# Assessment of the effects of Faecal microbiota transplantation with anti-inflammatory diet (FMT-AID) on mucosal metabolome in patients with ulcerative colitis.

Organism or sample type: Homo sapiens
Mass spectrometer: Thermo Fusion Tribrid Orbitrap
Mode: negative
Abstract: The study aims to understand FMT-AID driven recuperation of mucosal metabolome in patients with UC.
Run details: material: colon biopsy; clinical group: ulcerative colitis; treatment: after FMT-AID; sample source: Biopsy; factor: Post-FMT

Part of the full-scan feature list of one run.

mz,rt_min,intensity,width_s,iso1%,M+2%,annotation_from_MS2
303.0503,3.92,3.4e5,12,10,32,
550.1654,3.92,2.0e5,9,19,-,
268.0710,3.92,1.8e5,12,9,8,
557.1364,3.92,1.7e5,9,20,-,C20H22N8NaO10-
411.9961,3.92,1.5e5,12,11,-,
397.0315,3.92,1.5e5,12,14,15,
282.0845,3.95,1.7e6,11,11,1,
328.0900,3.95,1.5e5,11,13,-,C11H14N5O7-
627.0862,3.95,1.4e5,12,18,-,
350.0720,3.95,1.3e5,14,15,-,C11H13N5NaO7-
131.0348,3.98,8.8e5,11,5,-,
346.0559,3.98,2.4e5,89,11,-,3'-AMP; C10H14N5O7P [M-H]-
160.0073,4.04,1.4e5,25,6,6,C5H6NO3S-
91.0035,4.07,5.3e6,7,-,-,
207.0775,4.10,1.1e5,9,-,-,
251.0787,4.13,3.3e5,9,11,-,Deoxyinosine; C10H12N4O4 [M-H]-
266.0896,4.13,1.2e5,9,-,-,C10H12N5O4-
350.1094,4.15,2.1e5,82,15,-,C13H20NO10-
303.0835,4.15,2.0e5,9,11,-,C11H15N2O8-
320.0736,4.15,1.2e5,9,14,-,
257.0780,4.15,1.2e5,9,14,-,
91.0035,4.18,5.1e6,11,-,-,
188.0564,4.18,1.1e5,23,8,-,C7H10NO5-
587.1260,4.21,2.8e5,7,-,-,
91.0035,4.24,5.5e6,11,-,-,
112.9854,4.24,9.6e5,43,-,-,
571.1311,4.24,1.5e5,7,-,-,
326.0883,4.24,1.1e5,11,14,-,C14H16NO8-
365.1355,4.27,2.7e5,9,17,-,
117.0555,4.27,2.2e5,16,6,-,
277.0865,4.31,1.6e5,9,-,-,gamma-Glutamylmethionine; C10H18N2O5S [M-H]-
548.1038,4.33,5.3e5,18,17,4,
245.1144,4.33,2.4e5,9,12,-,C10H17N2O5-
116.9284,4.36,1.2e6,9,-,-,
164.0716,4.36,9.6e5,9,9,-,C9H11NO2 [M-H]-
232.0592,4.36,3.4e5,13,11,-,C9H11NO2 [M-H+HCOONa]-
294.0298,4.36,2.8e5,13,13,-,
474.0733,4.36,2.3e5,11,22,3,
593.1469,4.36,1.5e5,9,31,6,
308.9943,4.36,1.4e5,14,10,-,
428.0677,4.36,1.1e5,11,13,-,
89.0243,4.39,1.6e6,11,-,-,
283.0686,4.39,1.0e6,11,10,1,
116.9284,4.42,1.2e6,12,-,-,
587.1260,4.42,8.9e5,9,19,4,
571.1310,4.45,4.5e5,7,19,4,
405.0360,4.48,1.4e5,9,-,-,
422.0261,4.48,1.4e5,9,-,-,
91.0035,4.51,5.4e6,14,-,-,
89.0243,4.54,1.6e6,11,-,-,C3H5O3-
298.0699,4.54,2.9e5,68,11,-,C9H17NO8P-
287.0887,4.57,1.4e5,11,11,-,
326.1247,4.63,5.5e5,11,15,-,
651.0975,4.63,3.1e5,46,24,6,
595.1424,4.66,2.4e5,9,21,-,
611.1374,4.66,1.3e5,16,19,-,
112.9855,4.69,9.9e5,21,-,-,
225.0881,4.69,1.4e5,9,11,-,
267.0736,4.75,3.9e5,11,12,-,C10H11N4O5-
309.1093,4.75,3.7e5,9,15,-,Glutamyltyrosine; C14H18N2O6 [M-H]-
296.1141,4.75,1.1e5,11,15,-,C14H18NO6-
572.1151,4.78,2.2e5,21,23,4,C19H23N7O12P-
376.1298,4.78,1.1e5,9,-,-,
116.9284,4.84,1.2e6,16,-,-,
218.1035,4.93,2.2e6,9,10,1,
286.0910,4.93,1.7e5,9,10,-,C10H17NNaO7-
89.0243,4.96,1.6e6,9,-,-,
91.0035,4.99,5.6e6,16,-,-,
112.9855,4.99,1.0e6,14,-,-,
112.9855,5.14,1.1e6,34,-,-,
415.2312,5.14,4.6e5,9,17,-,C17H31N6O6-
91.0035,5.16,5.5e6,18,-,-,
176.0386,5.19,1.9e5,9,-,-,
117.0555,5.25,6.7e5,11,6,-,
382.1006,5.25,1.5e5,11,16,-,S-N6-succinyladenosine; C14H17N5O8 [M-H]-
667.0925,5.31,1.3e5,130,23,5,
145.0505,5.34,7.2e5,9,6,-,
144.0665,5.34,2.0e5,11,8,-,
91.0035,5.37,5.3e6,9,-,-,
190.0179,5.37,2.2e5,89,-,-,C6H8NO4S-
116.9284,5.40,1.2e6,39,-,-,
203.0826,5.40,1.1e6,9,12,-,
271.0702,5.40,8.5e5,9,14,-,C12H12N2NaO4-
333.0408,5.40,1.9e5,9,15,-,
129.0556,5.40,1.8e5,428,-,-,
339.0576,5.40,1.7e5,9,14,-,
407.1727,5.40,1.6e5,7,-,-,C22H23N4O4-
429.1546,5.40,1.5e5,7,-,-,C22H22N4NaO4-
186.0560,5.46,4.9e5,9,12,-,C11H8NO2-
245.1297,5.46,3.6e5,9,15,-,
291.1352,5.46,2.0e5,9,16,-,C15H19N2O4-
142.0661,5.46,1.4e5,9,12,-,
227.1402,5.49,1.2e5,18,13,-,
240.9942,5.52,1.3e5,7,-,-,
541.2995,5.52,1.0e5,9,22,-,C24H41N6O8-
181.0506,5.55,5.5e5,9,10,-,C9H9O4-
208.0615,5.58,1.6e5,9,-,-,
190.0543,5.64,2.1e6,7,8,4,
258.0419,5.64,1.5e5,9,10,-,C8H13NNaO5S-
112.9855,5.73,1.1e6,21,-,-,
128.0174,5.76,3.5e5,20,7,4,C5H6NOS-
259.1301,5.76,1.7e5,9,-,-,C11H19N2O5-
91.0035,5.79,5.6e6,37,-,-,
204.0302,5.82,1.7e5,11,-,-,C10H6NO4-
160.0403,5.82,1.3e5,9,-,-,
91.0035,5.85,5.5e6,11,-,-,
416.2153,5.91,2.1e5,9,19,-,C17H30N5O7-
515.2838,5.96,1.4e5,11,27,-,C22H39N6O8-
259.1301,5.99,1.1e6,9,13,-,C11H19N2O5-
138.0559,5.99,3.8e5,7,7,-,
182.0458,5.99,1.6e5,7,9,-,
281.1120,5.99,1.3e5,7,11,-,
116.9284,6.05,1.1e6,59,-,-,
91.0035,6.08,5.2e6,7,-,-,
89.0243,6.11,1.3e6,9,-,-,
392.1201,6.11,1.7e5,78,-,-,C15H22NO11-
220.0649,6.14,1.9e5,9,8,-,
91.0035,6.23,5.5e6,12,-,-,
146.9658,6.26,1.7e5,146,-,-,
91.0035,6.29,5.2e6,7,-,-,
169.9917,6.32,6.5e5,12,7,4,C6H4NO3S-
293.1145,6.32,4.8e5,9,16,-,
126.0017,6.32,2.9e5,12,5,6,
252.0879,6.32,1.1e5,9,16,-,
237.9792,6.32,1.1e5,12,10,-,C7H5NNaO5S-
112.9855,6.41,1.2e6,32,-,-,
180.9732,6.41,1.3e5,332,-,-,
174.9560,6.44,1.1e6,290,-,-,
91.0035,6.47,5.8e6,20,-,-,
121.0293,6.53,4.7e5,18,8,-,
312.1567,6.61,5.5e5,9,15,-,C14H22N3O5-
758.8693,6.61,2.9e5,11,76,-,
650.7914,6.67,8.2e5,9,59,-,
194.0459,6.67,3.2e5,43,11,-,C9H9NO4 [M-H]-
661.7825,6.67,1.1e5,9,62,-,
91.0035,6.70,5.6e6,9,-,-,
818.8905,6.70,1.3e5,7,96,-,
188.0928,6.73,2.9e5,9,9,-,
91.0035,6.76,5.3e6,7,-,-,
159.0662,6.76,5.1e5,11,8,-,
376.1516,6.76,1.1e5,9,20,-,
91.0035,6.82,5.6e6,7,-,-,
89.0242,6.82,1.4e6,11,-,-,
112.9855,6.82,1.2e6,57,-,-,
116.9284,6.85,1.1e6,16,-,-,
91.0035,6.88,5.7e6,11,-,-,
434.1306,6.88,1.2e5,53,20,-,C17H24NO12-
221.9469,7.03,2.0e5,282,5,-,
363.1200,7.09,1.2e5,9,29,-,C17H19N2O7-
241.1195,7.12,3.4e5,11,12,-,C11H17N2O4-
165.0192,7.15,4.2e5,57,9,-,
116.9284,7.18,1.1e6,105,-,-,
158.0822,7.18,3.8e5,9,7,-,
586.2519,7.18,1.9e5,9,52,-,
91.0035,7.21,5.3e6,11,-,-,
131.0712,7.24,4.8e5,11,6,-,
91.0035,7.27,5.6e6,21,-,-,
460.2415,7.30,7.3e5,9,21,2,C19H34N5O8-
696.3578,7.35,1.6e5,9,31,-,C31H50N7O11-
175.9845,7.38,1.4e5,14,4,10,
202.9953,7.38,1.3e5,12,7,9,C6H7N2O2S2-
208.0616,7.44,2.5e5,9,-,-,
192.0666,7.47,3.8e5,11,11,-,C10H10NO3-
186.1135,7.50,1.5e5,11,10,-,
329.1244,7.56,3.8e5,11,16,-,C15H21O8-
91.0035,7.59,5.3e6,7,-,-,
224.0565,7.59,2.6e5,9,-,-,C10H10NO5-
112.9855,7.65,1.1e6,7,-,-,
91.0035,7.68,5.6e6,11,-,-,
183.0662,7.74,1.2e6,9,10,-,C9H11O4-
173.0819,7.80,1.6e6,9,8,-,Suberic acid; C8H14O4 [M-H]-
195.0638,7.80,1.3e5,9,-,-,
89.0242,7.83,1.1e6,18,-,-,
202.1085,7.83,1.0e6,9,11,-,C9H16NO4-
449.2043,7.83,8.1e5,9,21,-,C21H29N4O7-
724.3256,7.83,4.0e5,7,72,-,
91.0035,7.92,5.4e6,7,-,-,
271.0677,7.95,1.4e5,9,-,-,
236.0929,7.98,4.7e5,11,11,-,
815.9216,7.98,3.0e5,7,77,-,
91.0035,8.01,5.4e6,9,-,-,
171.0662,8.01,1.2e6,12,9,1,C8H11O4-
112.9854,8.01,1.0e6,20,-,-,
127.0763,8.01,1.0e5,12,-,-,
227.0926,8.04,1.1e5,12,11,-,C11H15O5-
89.0243,8.07,1.1e6,43,-,-,C3H5O3-
130.9441,8.07,7.1e5,12,-,-,
115.9206,8.07,6.4e5,12,-,-,
91.0035,8.12,5.5e6,11,-,-,
130.9440,8.12,7.6e5,11,-,-,
343.1400,8.15,4.7e6,9,18,2,C16H23O8-
333.1113,8.15,4.4e5,11,16,33,
261.1345,8.15,1.4e5,9,12,-,C12H21O6-
360.1302,8.15,1.1e5,12,15,-,
211.0547,8.15,1.1e5,14,8,7,C9H11N2O2S-
173.0819,8.18,2.8e5,9,8,-,C8H13O4-
200.0928,8.18,2.4e5,16,11,7,
297.1345,8.21,6.7e5,12,15,-,C15H21O6-
91.0035,8.27,5.3e6,23,-,-,
234.0773,8.27,2.3e5,18,15,-,C12H12NO4-
112.9855,8.36,1.1e6,9,-,-,
137.0243,8.36,1.4e5,32,7,-,C7H5O3-
187.0976,8.39,2.7e6,9,10,-,Azelaic acid; C9H16O4 [M-H]-
100.9335,8.39,7.2e5,9,-,-,
209.0795,8.39,2.2e5,9,10,-,
359.1250,8.45,1.3e6,9,18,1,C18H19N2O6-
100.9334,8.45,8.7e5,18,-,-,
115.9205,8.45,8.7e5,37,-,-,
145.0869,8.45,5.2e5,9,7,-,
91.0035,8.57,5.2e6,9,-,-,
286.0947,8.57,2.6e5,9,14,-,C13H12N5O3-
214.1449,8.60,1.1e5,7,-,-,
91.0035,8.66,5.1e6,7,-,-,
232.0594,8.69,1.8e5,119,-,-,
447.1299,8.69,1.2e5,11,18,-,
91.0035,8.72,5.3e6,16,-,-,
178.0509,8.72,3.1e5,11,9,-,C9H8NO3-
159.1026,8.72,1.3e5,9,-,-,C8H15O3-
112.9855,8.81,1.3e6,9,-,-,
201.1132,8.81,6.6e5,9,9,-,Sebacic acid; C10H18O4 [M-H]-
235.0977,8.81,2.5e5,7,-,-,
191.1077,8.81,2.4e5,7,-,-,
281.1032,8.81,1.8e5,7,-,-,C14H17O6-
405.1921,8.81,1.1e5,7,-,-,C22H29O7-
174.9560,8.86,9.7e5,60,-,-,
293.1608,8.86,1.1e5,9,-,-,
112.9855,8.89,1.4e6,21,-,-,
294.9860,8.89,1.1e5,12,-,-,
313.1146,8.92,1.6e6,7,8,6,
130.9440,8.92,1.2e6,23,-,-,
267.1091,8.92,7.6e5,7,10,7,
303.0858,8.92,3.6e5,7,7,38,
314.1141,8.92,1.3e5,7,23,-,
330.1047,8.92,1.2e5,7,-,-,
228.1606,8.95,1.8e5,7,-,-,C12H22NO3-
159.1026,8.98,2.2e5,9,-,-,
91.0035,9.01,4.9e6,34,-,-,
116.9283,9.01,1.1e6,18,-,-,
310.9312,9.01,1.4e5,91,-,-,
242.9436,9.07,2.7e5,250,-,-,
418.2350,9.07,2.2e5,7,23,-,
311.0810,9.07,1.5e5,5,-,-,
375.0970,9.07,1.4e5,5,-,-,
372.2294,9.07,1.2e5,7,22,-,
115.9205,9.10,1.0e6,34,-,-,
251.0926,9.10,1.8e5,7,-,-,C13H15O5-
248.9606,9.13,1.7e5,69,-,-,
169.0869,9.13,1.1e5,16,9,-,
221.0820,9.16,2.3e5,9,13,-,
215.1289,9.16,2.1e5,9,12,-,
112.9854,9.19,1.3e6,39,-,-,
347.1151,9.19,1.5e5,7,-,-,C19H15N4O3-
313.1195,9.25,1.9e6,9,18,2,C17H17N2O4-
242.1763,9.25,1.6e6,7,13,-,C13H24NO3-
251.1290,9.25,3.8e5,9,15,-,C14H19O4-
335.1015,9.25,1.3e5,9,17,-,
310.1638,9.25,1.0e5,7,-,-,
369.2284,9.28,9.4e5,12,21,2,TXB2; C20H34O6 [M-H]-
193.0870,9.28,8.4e5,9,12,-,
463.1611,9.28,2.7e5,9,27,-,C23H27O10-
399.2026,9.28,2.3e5,14,22,-,C20H31O8-
249.1134,9.28,2.0e5,9,16,-,
253.1446,9.31,8.5e5,9,14,-,C14H21O4-
383.2440,9.31,2.8e5,12,22,-,C21H35O6-
251.0926,9.31,2.4e5,9,14,-,
207.1027,9.31,2.1e5,9,15,-,
130.9441,9.34,1.4e6,7,-,-,
100.9335,9.34,1.2e6,9,-,-,
115.9205,9.37,1.2e6,34,-,-,
329.2335,9.37,4.4e5,11,20,-,
351.2178,9.37,4.3e5,7,21,-,C20H31O5-
309.1708,9.37,3.4e5,9,19,-,C17H25O5-
173.1183,9.37,3.0e5,7,-,-,C9H17O3-
660.1680,9.37,2.7e5,7,36,-,
269.1396,9.37,2.5e5,9,13,-,C14H21O5-
431.1713,9.37,1.1e5,7,-,-,
353.2335,9.43,2.3e5,23,19,-,C20H33O5-
229.1446,9.43,1.5e5,9,11,-,C12H21O4-
91.0035,9.46,3.3e6,7,-,-,
130.9441,9.46,1.1e6,11,-,-,
410.2219,9.46,7.3e5,12,-,-,
420.2333,9.46,2.0e5,7,-,-,
420.1527,9.46,1.1e5,5,24,-,
420.2505,9.49,3.1e7,11,25,3,C22H34N3O5-
374.2450,9.49,4.4e6,11,22,2,C21H32N3O3-
297.1196,9.52,2.5e6,7,9,7,
251.1141,9.52,6.4e5,7,-,-,
298.1191,9.52,2.0e5,7,-,-,
287.0909,9.52,1.1e5,7,-,-,
492.1808,9.55,1.1e5,18,-,-,
293.1761,9.58,6.9e6,9,18,1,
130.9440,9.58,1.5e6,37,-,-,
309.1708,9.58,1.3e6,9,17,2,C17H25O5-
239.1290,9.58,4.7e5,9,13,-,C13H19O4-
506.1963,9.58,4.7e5,14,-,-,
361.1634,9.58,3.7e5,9,18,-,
236.1055,9.58,2.9e5,7,-,-,
668.4283,9.58,2.3e5,7,-,-,
221.1547,9.58,1.9e5,7,-,-,
355.1615,9.60,5.0e5,9,10,6,
309.1563,9.60,4.2e5,11,11,4,
447.1661,9.60,3.1e5,7,26,-,
353.1278,9.60,1.8e5,11,10,12,
345.1327,9.60,1.2e5,7,-,-,
320.2232,9.63,3.7e5,7,18,-,C19H30NO3-
91.0035,9.66,4.0e6,16,-,-,
333.2073,9.66,4.9e5,11,21,-,
243.1603,9.66,3.6e5,7,-,-,
215.1289,9.66,3.2e5,11,11,-,
383.2440,9.66,2.5e5,7,-,-,C21H35O6-
395.2440,9.69,2.4e6,7,24,-,C22H35O6-
187.1339,9.69,8.0e5,7,11,-,C10H19O3-
399.2025,9.69,4.4e5,7,21,8,C20H31O8-
431.2207,9.69,2.7e5,5,-,-,
441.2494,9.69,2.1e5,5,-,-,C23H37O8-
393.2285,9.69,2.0e5,7,-,-,
346.1774,9.69,1.1e5,5,-,-,
100.9335,9.72,1.2e6,7,-,-,
263.1654,9.72,3.0e5,7,-,-,C16H23O3-
231.1603,9.72,1.8e5,7,-,-,
397.1869,9.72,1.1e5,7,-,-,
194.0822,9.75,3.7e5,11,10,-,
413.1855,9.75,1.4e5,7,-,-,
435.2501,9.78,2.3e7,9,26,4,C23H35N2O6-
471.2267,9.78,9.2e5,9,24,29,C23H36ClN2O6-
291.1603,9.78,4.0e5,7,18,-,C17H23O4-
351.2178,9.78,3.8e5,9,22,-,C20H31O5-
503.2375,9.78,3.1e5,11,26,-,C24H36N2NaO8-
507.2715,9.78,2.4e5,9,25,-,
498.2459,9.78,1.2e5,7,-,-,
431.1845,9.81,7.6e5,7,21,-,
249.1497,9.81,1.5e5,7,-,-,
433.2347,9.84,1.4e6,9,25,-,
390.2400,9.87,3.1e6,7,23,3,C21H32N3O4-
522.1914,9.87,1.8e5,7,24,-,
267.1141,9.90,1.5e6,9,18,-,C16H15N2O2-
327.2331,9.90,5.6e5,21,26,3,
568.3621,9.90,5.3e5,23,28,5,
335.2229,9.93,4.6e5,9,22,-,
266.1036,9.96,1.8e6,9,13,-,
413.1853,9.96,4.5e5,11,11,9,
353.1278,9.96,3.6e5,11,7,10,
401.1489,9.96,3.6e5,9,-,-,
337.1330,9.96,3.4e5,11,7,-,
457.1572,9.96,1.4e5,11,20,-,
201.1496,9.96,1.2e5,9,-,-,
91.0035,9.99,4.1e6,16,-,-,
303.2331,10.02,3.6e6,20,22,2,
328.7642,10.02,1.2e6,7,6,96,
339.1666,10.02,9.4e5,7,11,-,
293.1612,10.02,4.9e5,5,-,-,
326.7663,10.02,4.1e5,7,-,-,
332.7601,10.02,3.7e5,7,-,-,
311.2228,10.02,2.1e5,12,20,-,
215.1653,10.02,1.2e5,9,-,-,
480.3096,10.05,2.4e6,20,26,4,
313.2385,10.05,1.1e5,20,20,-,
91.0035,10.08,4.0e6,7,-,-,
279.1967,10.08,2.2e6,9,18,-,
233.1548,10.08,1.9e6,7,16,-,
130.9441,10.08,1.2e6,11,-,-,
347.1841,10.08,1.6e5,5,-,-,C18H28NaO5-
275.1655,10.08,1.5e5,7,-,-,
277.1447,10.14,2.4e5,7,16,-,
91.0035,10.17,4.2e6,25,-,-,
343.2491,10.17,3.9e5,9,19,-,C19H35O5-
215.1653,10.20,1.3e5,9,-,-,
471.2423,10.20,1.2e5,94,-,-,
221.1548,10.20,1.1e5,5,-,-,
293.2124,10.23,5.7e5,9,19,-,
281.2124,10.23,2.7e5,7,-,-,
315.2542,10.26,2.7e5,9,18,-,C18H35O4-
317.2124,10.29,1.1e6,9,21,-,
443.1959,10.29,3.3e5,7,15,-,
313.1646,10.32,1.4e5,132,-,-,
241.1810,10.32,1.1e5,9,-,-,
826.5611,10.35,3.5e5,53,48,-,
802.5612,10.35,2.0e5,64,52,-,
269.2124,10.35,1.9e5,11,16,-,
506.3253,10.38,1.6e5,14,26,-,
529.2809,10.38,1.1e5,7,-,-,
271.2280,10.41,7.2e5,9,15,-,
337.1330,10.41,6.3e5,14,8,9,
397.1904,10.41,6.2e5,14,12,10,
291.1603,10.41,2.3e5,12,18,-,C17H23O4-
295.2281,10.44,4.5e6,7,19,2,C18H31O3-
250.1450,10.44,6.6e5,7,14,-,
307.2281,10.44,3.8e5,9,20,-,
346.1449,10.44,2.1e5,9,26,-,
363.2154,10.44,1.3e5,7,-,-,C19H32NaO5-
371.2440,10.47,1.9e5,9,21,-,C20H35O6-
319.2280,10.50,7.8e6,9,22,2,C20H31O3-
276.1607,10.50,9.2e5,7,17,-,
387.2154,10.50,2.1e5,9,21,-,
498.2627,10.53,6.7e5,7,26,-,LPE 20:5; C25H42NO7P [M-H]-
343.2279,10.53,6.4e5,7,23,-,
450.2628,10.58,3.1e5,9,19,-,LPE 16:1; C21H42NO7P [M-H]-
305.1760,10.58,2.3e5,11,20,-,C18H25O4-
347.1717,10.61,1.1e6,9,12,6,
297.2437,10.61,4.4e5,11,16,-,
